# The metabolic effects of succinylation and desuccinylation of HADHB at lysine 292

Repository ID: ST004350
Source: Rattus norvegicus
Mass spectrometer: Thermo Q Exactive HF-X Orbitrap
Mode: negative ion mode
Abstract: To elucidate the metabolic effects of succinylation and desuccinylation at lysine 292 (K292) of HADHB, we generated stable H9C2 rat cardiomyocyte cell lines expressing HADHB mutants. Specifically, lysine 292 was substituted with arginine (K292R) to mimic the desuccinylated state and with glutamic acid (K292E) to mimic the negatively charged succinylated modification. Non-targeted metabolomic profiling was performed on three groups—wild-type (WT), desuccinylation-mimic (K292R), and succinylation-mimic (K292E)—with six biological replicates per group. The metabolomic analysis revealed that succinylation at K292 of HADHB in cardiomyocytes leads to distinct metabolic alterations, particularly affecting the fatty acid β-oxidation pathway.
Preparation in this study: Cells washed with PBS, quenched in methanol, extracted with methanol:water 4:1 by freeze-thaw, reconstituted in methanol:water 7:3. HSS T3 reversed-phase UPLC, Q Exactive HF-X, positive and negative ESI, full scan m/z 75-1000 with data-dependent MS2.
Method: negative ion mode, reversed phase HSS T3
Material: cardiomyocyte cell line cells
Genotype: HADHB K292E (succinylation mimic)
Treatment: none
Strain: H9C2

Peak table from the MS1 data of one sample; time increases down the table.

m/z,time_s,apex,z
293.159,391,2.1e6,-
267.160,391,2.0e6,-
400.341,391,1.7e6,-
177.037,391,1.5e6,-
277.145,391,1.4e6,-
408.252,391,1.1e6,-
806.585,391,1.1e6,-
374.064,391,8.2e5,-
814.562,391,7.6e5,-
111.007,391,6.4e5,-
83.170,391,4.7e5,-
242.211,391,3.2e6,-
737.537,391,2.0e6,-
251.111,391,1.3e6,-
457.257,391,1.3e6,-
733.552,391,1.1e6,-
197.154,391,6.6e5,-
194.988,391,5.8e5,-
478.294,392,5.9e6,-
526.482,392,2.1e6,-
868.598,392,1.8e6,1
425.051,392,1.6e6,-
528.280,392,1.5e6,-
181.159,392,1.3e6,-
414.358,392,1.2e6,-
434.320,392,6.8e5,-
75.558,392,5.8e5,-
699.518,392,5.3e5,-
225.149,393,4.5e6,-
263.165,393,3.3e6,1
235.169,393,1.7e6,-
390.077,393,1.1e6,-
208.098,394,2.7e6,-
413.197,394,2.3e6,1
225.051,394,1.6e6,-
279.159,394,7.8e5,-
330.761,394,6.2e5,-
184.142,394,6.0e5,-
219.139,394,1.2e6,-
253.217,394,8.1e5,-
